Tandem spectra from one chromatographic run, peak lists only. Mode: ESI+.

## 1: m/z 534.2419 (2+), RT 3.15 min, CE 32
strong (>30%): 129.1023 534.2421
medium (5-30%): 84.0445 84.0808 101.0710 110.0715 218.1499 241.0821 525.2339 525.7260

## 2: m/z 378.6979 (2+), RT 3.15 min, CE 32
strong (>30%): 72.0809 84.0444 110.0715 129.1024 156.0769 203.1032 378.6980
medium (5-30%): 74.0602 84.0809 231.0975

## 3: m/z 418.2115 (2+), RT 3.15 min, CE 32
strong (>30%): 60.0446 72.0809 84.0808 163.0714
medium (5-30%): 129.1013 145.0617 175.1196 380.6957 556.2682 673.3510

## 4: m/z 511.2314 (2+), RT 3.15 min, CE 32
strong (>30%): 474.2309 489.2361 489.7372
medium (5-30%): 112.0870 125.0711 143.0815 173.0923 175.1190 474.7315
weak (<5%): 183.0769

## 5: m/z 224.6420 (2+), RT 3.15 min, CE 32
strong (>30%): 129.1023 227.0415
medium (5-30%): 60.0447 84.0808 173.1286 207.0323 208.0328 228.0217 229.0046 248.1596

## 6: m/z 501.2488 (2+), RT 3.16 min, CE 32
strong (>30%): 72.0808 501.2490
medium (5-30%): 84.0446 84.0809 102.0549 110.0716 129.1023 187.1082 204.1338 215.1030

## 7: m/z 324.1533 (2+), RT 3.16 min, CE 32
strong (>30%): 187.1080 433.2039
medium (5-30%): 70.0653 72.0807 84.0445 88.0394 102.0550 127.0872 142.0860 434.2028

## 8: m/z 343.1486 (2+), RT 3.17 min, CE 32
strong (>30%): 70.0653 84.0445 86.0965 110.0715 205.0793 214.0843 269.6004 325.1166 333.6732 334.1141

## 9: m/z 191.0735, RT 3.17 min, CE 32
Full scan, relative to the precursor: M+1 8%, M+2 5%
strong (>30%): 71.0492 96.9953 108.9953 111.0109 131.0161 133.0318 137.0266 149.0266 159.0473
medium (5-30%): 78.9846

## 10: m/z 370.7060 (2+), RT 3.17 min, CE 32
strong (>30%): 86.0965 110.0715 370.7062
medium (5-30%): 84.0809 129.1026 155.0935 209.1387 237.1348 266.1245 314.1672

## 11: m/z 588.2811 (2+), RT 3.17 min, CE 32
strong (>30%): 129.1023 544.2722 566.2861 566.7867
medium (5-30%): 84.0808 130.0502 147.0767 185.0920 257.1169 544.7720

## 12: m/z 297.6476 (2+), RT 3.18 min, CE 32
strong (>30%): 120.0809 265.0192 281.0511 283.0307 300.0621
medium (5-30%): 73.0470 129.1025 266.9971 282.0524 284.0315

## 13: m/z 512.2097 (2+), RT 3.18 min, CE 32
strong (>30%): 159.0762 474.7317 489.7378
medium (5-30%): 72.0809 102.0552 141.0661 187.0719 489.2378 490.2419 512.2138

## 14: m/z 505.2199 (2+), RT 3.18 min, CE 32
strong (>30%): 72.0809 84.0449 84.0806 102.0552 110.0717 129.1024 141.0662 159.0765 187.0720 463.1966

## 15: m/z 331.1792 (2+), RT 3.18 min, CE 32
strong (>30%): 72.0809 84.0445 86.0965 102.0551 129.1024 130.0499 142.0863 143.1185 183.1127 420.2275

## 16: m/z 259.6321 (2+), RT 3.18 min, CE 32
strong (>30%): 72.0807 84.0443 84.0808 88.0393 127.0501 130.0495 148.0596 187.1083 304.1611
medium (5-30%): 129.1026

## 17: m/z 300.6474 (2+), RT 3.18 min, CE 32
strong (>30%): 84.0808 110.0714 136.0758 147.0768 282.0513 310.1381
medium (5-30%): 84.0444 130.0504 130.0857 283.0452

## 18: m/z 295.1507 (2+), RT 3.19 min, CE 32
strong (>30%): 84.0444 86.0964 130.0499 147.0765
medium (5-30%): 101.0710 102.0553 171.1123 228.1349 241.0797 269.1172

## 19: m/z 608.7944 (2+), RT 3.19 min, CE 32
strong (>30%): 129.1024 608.7953
medium (5-30%): 84.0445 84.0809 102.0551 130.0501 147.0766 186.1239 234.1086 240.1359

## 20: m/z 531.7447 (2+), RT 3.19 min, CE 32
strong (>30%): 531.7448
medium (5-30%): 175.1192
weak (<5%): 112.0869 126.0546 129.0668 166.1140 171.0762 230.6327 522.7433 572.2775

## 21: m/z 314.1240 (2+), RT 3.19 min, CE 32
strong (>30%): 227.0923 291.6133 305.6109 314.1230
medium (5-30%): 84.0444 170.5494 212.0869 227.5890 241.0897 292.1146

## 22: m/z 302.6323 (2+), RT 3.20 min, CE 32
strong (>30%): 82.0289 84.0445 128.0343 175.1192 199.0954 208.1006 279.6295 304.1613 433.2041
medium (5-30%): 102.0550

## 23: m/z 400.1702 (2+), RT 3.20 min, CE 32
strong (>30%): 70.0653 116.0707
medium (5-30%): 87.0553 88.0394 98.0237 113.0714 140.0344 348.1412 386.2144 501.2407

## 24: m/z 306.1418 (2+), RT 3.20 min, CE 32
strong (>30%): 86.0965 498.1926
medium (5-30%): 84.0443 200.0232 242.0751 324.1240 370.1322 441.1686 453.1706 499.1913

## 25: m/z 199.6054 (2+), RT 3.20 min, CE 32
strong (>30%): 84.0445 110.0715 156.0788 171.0880 191.0923
medium (5-30%): 86.0600 130.0497 168.0894 184.9693 250.1205

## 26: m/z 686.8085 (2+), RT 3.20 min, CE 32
strong (>30%): 129.1023 686.8085
medium (5-30%): 186.1241 195.0762 212.1039 445.2406 629.7860 642.2996 677.8007 678.2977

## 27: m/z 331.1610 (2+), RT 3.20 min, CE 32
strong (>30%): 72.0810 84.0444 86.0966 102.0551 129.1026 130.0498 143.1179 183.1130 367.2061 397.1848

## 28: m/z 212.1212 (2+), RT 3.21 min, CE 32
strong (>30%): 74.0601 84.0445 110.0720 120.0814 156.0811 175.1192 184.0764 195.0776 322.1865
medium (5-30%): 195.0405

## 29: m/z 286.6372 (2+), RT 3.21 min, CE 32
strong (>30%): 70.0654 84.0445 86.0964 230.6348
medium (5-30%): 102.0550 116.0704 130.0502 171.1122 241.0813 269.1161

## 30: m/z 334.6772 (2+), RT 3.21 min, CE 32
strong (>30%): 110.0714 278.1353 334.6777
medium (5-30%): 70.0653 155.0926 175.1199 278.6357 317.1599 418.2036 531.2908

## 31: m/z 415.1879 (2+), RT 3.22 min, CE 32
strong (>30%): 84.0808 102.0551 129.1022 141.0659 159.0765 187.0712 226.1188 240.1339 262.1404 337.1494

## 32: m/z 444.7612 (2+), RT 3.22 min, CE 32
strong (>30%): 84.0808 129.1023 444.7618
medium (5-30%): 86.0966 130.0493 147.0768 186.1236 197.1651 436.2477 647.3345

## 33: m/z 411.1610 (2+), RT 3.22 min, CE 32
strong (>30%): 389.1662
medium (5-30%): 70.0652 340.6396 389.6673
weak (<5%): 110.0713 116.0709 367.6448 380.6512 386.2145 411.1558

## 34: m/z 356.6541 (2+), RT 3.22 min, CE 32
strong (>30%): 70.0652 110.0715 116.0709 195.0408
medium (5-30%): 72.0810 84.0807 87.0553 88.0396 581.1943 598.2217

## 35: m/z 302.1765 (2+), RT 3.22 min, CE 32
strong (>30%): 86.0964 129.1024 293.1711
medium (5-30%): 84.0443 84.0808 132.1024 208.1018 433.2029 455.2245 456.2130

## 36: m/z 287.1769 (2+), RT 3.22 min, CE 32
strong (>30%): 230.6348 287.1774
medium (5-30%): 70.0652 84.0443 86.0965 102.0553 175.1187 221.6288 231.1362 248.6470

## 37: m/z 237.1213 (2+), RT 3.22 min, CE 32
strong (>30%): 124.0758 223.0638
medium (5-30%): 73.0468 163.5943 175.1186 204.9645 207.0702 222.9801 286.1516 304.1599

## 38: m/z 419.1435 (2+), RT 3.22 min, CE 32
strong (>30%): 70.0652 254.1247 310.0820 388.1432 388.6400 397.1488 397.6503 419.1430
medium (5-30%): 267.0365 282.1032

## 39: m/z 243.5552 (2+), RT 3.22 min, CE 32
strong (>30%): 110.0716 198.5394 226.0685
medium (5-30%): 84.0447 102.0544 104.1067 120.0804 176.5444 199.5478 221.0674

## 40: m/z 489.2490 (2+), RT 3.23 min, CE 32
strong (>30%): 72.0808 84.0809 129.1018 193.0820 228.1344 489.2438
medium (5-30%): 84.0444 106.0500 110.0722 117.1020

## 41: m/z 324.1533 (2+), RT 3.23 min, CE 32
strong (>30%): 187.1080 433.2042
medium (5-30%): 72.0809 84.0442 88.0393 102.0550 127.0865 130.0498 142.0868 148.0616

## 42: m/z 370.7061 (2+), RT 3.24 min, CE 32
strong (>30%): 70.0653 110.0715 370.7062
medium (5-30%): 84.0806 86.0965 129.1023 237.1354 266.1230 314.1687 507.6763

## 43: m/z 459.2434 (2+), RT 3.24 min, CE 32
strong (>30%): 450.7296 459.2437
medium (5-30%): 70.0654 74.0600 203.1024 335.6827 336.6768 344.1974 402.2210 451.2328

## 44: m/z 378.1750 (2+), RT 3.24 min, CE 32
strong (>30%): 70.0653 116.0707
medium (5-30%): 87.0552 88.0392 98.0241 110.0712 113.0710 141.0658 231.0976 255.1103

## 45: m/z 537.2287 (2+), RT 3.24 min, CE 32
strong (>30%): 157.0972 185.0921 260.1243
medium (5-30%): 101.0711 347.1560 407.6690 428.1764 528.2275 797.3128 814.3314

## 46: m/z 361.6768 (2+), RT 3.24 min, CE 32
strong (>30%): 120.0809
medium (5-30%): 70.0653 84.0444 84.0809 110.0717 129.1024 133.0604 201.1239 361.6748 575.2781

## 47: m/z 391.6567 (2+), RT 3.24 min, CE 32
strong (>30%): 70.0653 116.0707
medium (5-30%): 87.0550 88.0394 112.0872 140.0341 149.0236 196.0608 624.2411 641.2668

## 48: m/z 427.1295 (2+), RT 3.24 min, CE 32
strong (>30%): 70.0653 116.0707 142.0491 159.0769 212.9962 254.1258 308.0425 355.6026 369.5994 370.0941

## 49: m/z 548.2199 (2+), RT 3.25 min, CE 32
strong (>30%): 548.2192
medium (5-30%): 157.0974 185.0923 381.1498 539.2147 540.2048 668.2627 783.2955 911.3414 998.3832

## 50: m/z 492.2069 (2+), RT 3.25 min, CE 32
strong (>30%): 84.0810 129.1024 166.0612
medium (5-30%): 110.0713 121.0405 192.0260 262.1391 295.1047 323.0997 404.1035

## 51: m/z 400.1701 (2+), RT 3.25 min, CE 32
strong (>30%): 70.0653 116.0706
medium (5-30%): 72.0808 87.0555 88.0393 110.0717 112.0867 255.1099 386.2066 501.2486

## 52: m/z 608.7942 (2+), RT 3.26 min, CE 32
strong (>30%): 84.0808 110.0718 129.1021 142.1105 187.1435 534.7148 535.2160 805.2999 805.7977
medium (5-30%): 86.0963

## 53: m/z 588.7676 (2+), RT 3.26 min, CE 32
strong (>30%): 105.0660 110.0715 216.0980 588.7688
medium (5-30%): 129.1023 181.0610 195.0873 276.1559 287.1344 961.4409

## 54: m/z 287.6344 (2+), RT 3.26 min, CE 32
strong (>30%): 70.0652 110.0714 136.0759 152.5922 175.1191 257.1260 271.1764
medium (5-30%): 165.0546 182.0811 230.6353

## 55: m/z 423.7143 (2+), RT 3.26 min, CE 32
strong (>30%): 110.0715 423.7140
medium (5-30%): 84.0442 86.0965 129.1022 130.0499 147.0770 159.0769 284.1364 452.2255

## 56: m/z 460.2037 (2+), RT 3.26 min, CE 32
strong (>30%): 72.0809 84.0445 84.0808 102.0552 129.1024 130.0500 259.0927 262.1388 355.1638 460.2040

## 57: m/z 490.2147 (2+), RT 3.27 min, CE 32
strong (>30%): 72.0809 84.0445 84.0809 102.0551 110.0718 129.1021 141.0658 159.0767 187.0713 340.1493

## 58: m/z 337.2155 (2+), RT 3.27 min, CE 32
strong (>30%): 84.0808 129.1023
medium (5-30%): 72.0808 98.0967 186.1236 204.1349 315.1659 328.7038 432.2460 545.3287

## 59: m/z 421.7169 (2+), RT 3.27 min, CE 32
strong (>30%): 110.0714 421.7164
medium (5-30%): 70.0652 84.0444 84.0807 129.1021 156.0776 253.0959 357.6703 358.1701

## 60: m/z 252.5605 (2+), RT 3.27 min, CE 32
strong (>30%): 120.0809

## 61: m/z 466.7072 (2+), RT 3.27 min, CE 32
strong (>30%): 84.0446 126.0551 729.3280
medium (5-30%): 70.0654 84.0803 110.0713 116.0707 204.0866 244.0777 730.3250

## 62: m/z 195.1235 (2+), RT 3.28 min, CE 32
strong (>30%): 84.0445 86.0965 129.1024
medium (5-30%): 69.0701 84.0809 149.9608 163.1154 222.1235 240.1343 257.1600

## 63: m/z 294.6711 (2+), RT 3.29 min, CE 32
strong (>30%): 72.0808 129.1024
medium (5-30%): 55.0546 84.0808 239.1497 240.1338 276.1446 294.6715 472.2427 489.2672

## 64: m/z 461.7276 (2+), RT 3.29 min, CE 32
strong (>30%): 72.0808 84.0813 129.1027 163.0713
medium (5-30%): 84.0446 110.0715 145.0623 187.1080 216.1331 760.3703

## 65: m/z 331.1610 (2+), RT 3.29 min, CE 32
strong (>30%): 72.0809 84.0444 102.0551 143.1182 183.1131 367.2077 397.1826 496.2530
medium (5-30%): 129.1023 130.0504

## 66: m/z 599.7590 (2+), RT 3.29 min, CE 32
strong (>30%): 599.7608
medium (5-30%): 84.0811 105.0663 110.0714 129.1022 216.0978 526.2334 526.7386 590.7568 983.4327

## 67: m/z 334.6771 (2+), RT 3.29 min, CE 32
strong (>30%): 110.0715 278.1358 334.6776
medium (5-30%): 70.0655 86.0967 175.1182 260.6168 278.6371 418.2042 531.2916

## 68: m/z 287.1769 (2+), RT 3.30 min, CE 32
strong (>30%): 230.6351 287.1773
medium (5-30%): 70.0652 84.0445 86.0965 112.0871 175.1191 221.6297 222.6578 231.1363

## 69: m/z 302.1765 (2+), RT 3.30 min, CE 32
strong (>30%): 84.0442 86.0964 129.1026 293.1725
medium (5-30%): 84.0810 130.0512 132.1023 284.0510 293.6695 456.2114

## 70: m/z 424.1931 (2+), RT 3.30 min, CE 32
strong (>30%): 84.0445 88.0394 110.0714 129.1024 136.0756 141.0658 159.0766 187.0719
medium (5-30%): 124.0394 182.0807

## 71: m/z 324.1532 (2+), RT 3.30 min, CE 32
strong (>30%): 187.1081 433.2033
medium (5-30%): 70.0653 72.0809 84.0444 88.0395 102.0551 127.0872 142.0867 415.1880

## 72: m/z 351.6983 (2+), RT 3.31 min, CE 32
strong (>30%): 295.1562 351.6982
medium (5-30%): 70.0653 84.0445 102.0551 222.6557 286.1515 287.1808 295.6574 343.1874

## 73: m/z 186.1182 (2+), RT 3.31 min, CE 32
strong (>30%): 84.0444 84.0808 86.0965 129.1024
medium (5-30%): 69.0702 126.0551 138.0549 144.0656 222.1236 240.1341

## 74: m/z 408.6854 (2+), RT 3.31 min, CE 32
strong (>30%): 110.0715 130.0501 136.0757 147.0766 386.6906 387.1899
medium (5-30%): 84.0446 195.0876 310.1389 378.1776

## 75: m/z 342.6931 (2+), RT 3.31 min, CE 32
strong (>30%): 286.1509 342.6930
medium (5-30%): 70.0653 84.0445 86.0965 112.0869 222.6557 286.6505 313.1689
weak (<5%): 166.1136

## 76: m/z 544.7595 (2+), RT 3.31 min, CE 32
strong (>30%): 110.0715 120.0810 544.7599
medium (5-30%): 84.0445 101.0711 129.1022 239.1107 471.2312 535.7522 536.2498

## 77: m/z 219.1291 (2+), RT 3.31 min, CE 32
strong (>30%): 70.0653 86.0965 110.0715 187.1078
medium (5-30%): 166.0613 235.1191 251.1509 288.1453 306.1570 324.1673

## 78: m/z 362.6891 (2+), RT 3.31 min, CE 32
strong (>30%): 120.0809 362.6892
medium (5-30%): 110.0715 297.1418 306.1478 353.6841 354.1816 471.2281 571.2949 702.3902

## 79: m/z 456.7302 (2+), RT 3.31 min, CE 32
strong (>30%): 110.0714 156.0770 456.7299
medium (5-30%): 74.0603 86.0961 140.0706 203.1032 231.0967 341.6861 757.3807

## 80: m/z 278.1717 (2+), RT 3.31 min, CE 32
strong (>30%): 221.6299 278.1719
medium (5-30%): 70.0652 84.0445 86.0965 112.0870 222.1307 225.6452 248.6477 263.6493

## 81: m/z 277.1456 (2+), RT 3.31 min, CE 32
strong (>30%): 70.0653 112.0870 263.1484 277.1445 414.2096
medium (5-30%): 84.0445 115.0866 157.1087 233.6244 263.6493

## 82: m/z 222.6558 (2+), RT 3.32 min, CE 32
strong (>30%): 84.0445 166.1139 225.0430
medium (5-30%): 70.0653 86.0965 112.0871 193.1316 207.0327 222.6557 278.1720

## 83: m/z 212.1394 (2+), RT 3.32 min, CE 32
strong (>30%): 84.0807 110.0716 112.1121 120.0812 129.1026 195.0771 198.6260
medium (5-30%): 70.0654 86.0968 130.0866

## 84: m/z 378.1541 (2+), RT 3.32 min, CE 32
strong (>30%): 70.0653 112.0870 304.1058 313.1100 325.6268 327.1261 334.6326 369.1489 369.6524 378.1546

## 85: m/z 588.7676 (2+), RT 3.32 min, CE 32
strong (>30%): 105.0660 110.0714 175.1189 216.0977 588.7711
medium (5-30%): 84.0445 257.1234 258.1055 443.2268 571.2906

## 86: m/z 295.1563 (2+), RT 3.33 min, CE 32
strong (>30%): 84.0445 295.1564
medium (5-30%): 70.0653 102.0550 112.0871 166.1139 175.1191 230.6351 286.1512 286.6458

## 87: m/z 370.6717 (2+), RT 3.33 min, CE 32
strong (>30%): 110.0715 370.6719
medium (5-30%): 86.0964 129.1023 297.1487 305.1222 306.1509 353.1529 361.6638 362.1603

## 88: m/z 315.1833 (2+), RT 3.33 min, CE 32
strong (>30%): 70.0653 301.0585
medium (5-30%): 72.0806 84.0442 110.0707 112.0872 129.1042 157.1084 187.1088 298.1691

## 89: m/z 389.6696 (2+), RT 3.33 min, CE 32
strong (>30%): 129.1024 240.1343
medium (5-30%): 84.0809 222.1238 230.6169 258.1452 299.1031 341.6483 364.6510 371.2290

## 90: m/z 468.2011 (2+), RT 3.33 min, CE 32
strong (>30%): 72.0809 129.1025 240.1347 247.0925 262.1394 275.0869 661.3154
medium (5-30%): 84.0445 84.0809 118.0499

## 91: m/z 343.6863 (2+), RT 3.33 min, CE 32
strong (>30%): 84.0445 286.6494
medium (5-30%): 70.0654 86.0967 112.0876 115.0865 286.1524 287.1480 313.1699 313.6699

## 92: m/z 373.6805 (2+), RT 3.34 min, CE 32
strong (>30%): 86.0966 363.6754 373.6801
medium (5-30%): 70.0653 84.0811 129.1021 230.6160 364.1768 364.6680 365.1685

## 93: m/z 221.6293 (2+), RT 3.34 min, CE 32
strong (>30%): 126.0552 138.0550 144.0654 168.0659
medium (5-30%): 70.0654 84.0445 186.0767 192.1051 204.0868 221.6293

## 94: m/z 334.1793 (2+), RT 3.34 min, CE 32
strong (>30%): 70.0653 84.0443 86.0962 110.0713 217.0816 277.1461 277.6436 278.1295 304.1617 313.1706

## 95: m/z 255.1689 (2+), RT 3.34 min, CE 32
strong (>30%): 70.0651 84.0444 110.0716 112.0875 120.0808 123.0558 136.0755 198.6262
medium (5-30%): 121.0841 212.6225

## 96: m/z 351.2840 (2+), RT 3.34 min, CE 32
strong (>30%): 84.0444 295.1568
medium (5-30%): 86.0961 102.0551 112.0865 222.6563 286.1512 287.1752 313.1668 342.6935

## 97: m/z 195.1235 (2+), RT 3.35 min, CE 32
strong (>30%): 84.0446 86.0965 129.1024
medium (5-30%): 84.0812 125.0716 135.0807 149.9622 163.1156 222.1236 240.1339

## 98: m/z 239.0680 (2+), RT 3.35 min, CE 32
strong (>30%): 120.0809 216.5576
medium (5-30%): 70.0651 84.0444 107.0494 194.0469 203.0524 217.0593 225.5615 235.1244

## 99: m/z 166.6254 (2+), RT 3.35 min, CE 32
strong (>30%): 120.0808
medium (5-30%): 121.0842

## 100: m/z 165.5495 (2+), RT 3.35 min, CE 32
strong (>30%): 120.0809

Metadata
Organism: Homo sapiens
Acquired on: Thermo Q Exactive HF-X Orbitrap
Material: seminal plasma
Birth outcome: Not-live birth
Clinical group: low semen quality
Sample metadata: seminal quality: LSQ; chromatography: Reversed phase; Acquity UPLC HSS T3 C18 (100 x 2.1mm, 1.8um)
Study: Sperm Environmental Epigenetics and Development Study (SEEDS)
